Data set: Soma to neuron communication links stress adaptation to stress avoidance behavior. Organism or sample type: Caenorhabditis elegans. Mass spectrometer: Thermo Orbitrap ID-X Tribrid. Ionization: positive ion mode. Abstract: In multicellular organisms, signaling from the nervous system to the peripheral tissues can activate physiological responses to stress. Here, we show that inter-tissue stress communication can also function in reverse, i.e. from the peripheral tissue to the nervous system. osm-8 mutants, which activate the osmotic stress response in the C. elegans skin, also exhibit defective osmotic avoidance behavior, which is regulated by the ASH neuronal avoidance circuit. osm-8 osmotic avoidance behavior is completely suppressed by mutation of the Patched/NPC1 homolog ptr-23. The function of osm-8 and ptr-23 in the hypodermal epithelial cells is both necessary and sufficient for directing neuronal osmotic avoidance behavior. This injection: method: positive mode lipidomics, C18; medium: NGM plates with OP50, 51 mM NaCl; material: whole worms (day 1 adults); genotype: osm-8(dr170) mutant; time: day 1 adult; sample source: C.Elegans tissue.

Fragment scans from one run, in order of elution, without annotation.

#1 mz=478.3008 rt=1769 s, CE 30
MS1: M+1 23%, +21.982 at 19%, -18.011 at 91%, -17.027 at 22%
Product m/z,Int.
97.0646,100.0
123.0806,59.6
428.8869,52.9
58.0662,49.7

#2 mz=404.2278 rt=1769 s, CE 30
Product m/z,Int.
88.1120,100.0
123.0801,39.5
307.0975,33.3
301.2485,29.4
267.0752,27.3

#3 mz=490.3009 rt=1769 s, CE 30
Product m/z,Int.
88.1121,100.0
59.0602,48.8
97.0638,43.5
123.0809,38.9
193.9637,36.2
249.2132,34.7
466.0638,31.8

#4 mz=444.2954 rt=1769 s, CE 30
Product m/z,Int.
88.1119,100.0
74.0964,55.6
59.8693,43.8
188.4345,41.2
71.5583,36.7

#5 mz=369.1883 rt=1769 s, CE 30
Product m/z,Int.
50.9306,100.0
58.8144,89.6
166.3054,89.3
262.1446,86.3
66.0127,85.4
205.4977,77.5
69.7043,77.4

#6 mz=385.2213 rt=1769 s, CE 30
Product m/z,Int.
109.0649,100.0
123.0425,71.2
137.0585,64.6
88.1124,62.5
157.9049,56.7

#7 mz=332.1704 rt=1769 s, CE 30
Product m/z,Int.
169.0853,100.0
113.0601,60.0
123.8829,52.1
234.9697,48.9

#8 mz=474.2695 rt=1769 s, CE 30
Product m/z,Int.
88.1118,100.0
74.0962,47.3
123.0808,44.5
93.0265,42.2
102.9815,41.3

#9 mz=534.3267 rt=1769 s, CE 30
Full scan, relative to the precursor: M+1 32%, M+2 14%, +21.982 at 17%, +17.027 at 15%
Product m/z,Int.
97.0654,100.0
370.3198,97.6
442.1329,94.0
79.9157,88.1

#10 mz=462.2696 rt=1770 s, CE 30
Product m/z,Int.
88.1121,100.0
102.1278,84.4
99.0437,75.1
97.0649,57.4
157.0876,52.4
56.9147,52.2
333.8083,50.8
262.9381,47.2
52.8985,42.7

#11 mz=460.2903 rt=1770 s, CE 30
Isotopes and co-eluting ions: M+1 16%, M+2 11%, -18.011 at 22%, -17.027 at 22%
Product m/z,Int.
88.1121,100.0
86.0053,51.0
119.0853,50.5
233.8400,48.5
65.0310,47.7

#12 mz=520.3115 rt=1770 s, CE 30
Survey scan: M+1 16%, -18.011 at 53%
Product m/z,Int.
88.1118,100.0
399.3698,64.3
103.8976,61.7
183.2149,61.1
319.9673,58.2
60.9731,56.2
140.8743,47.0
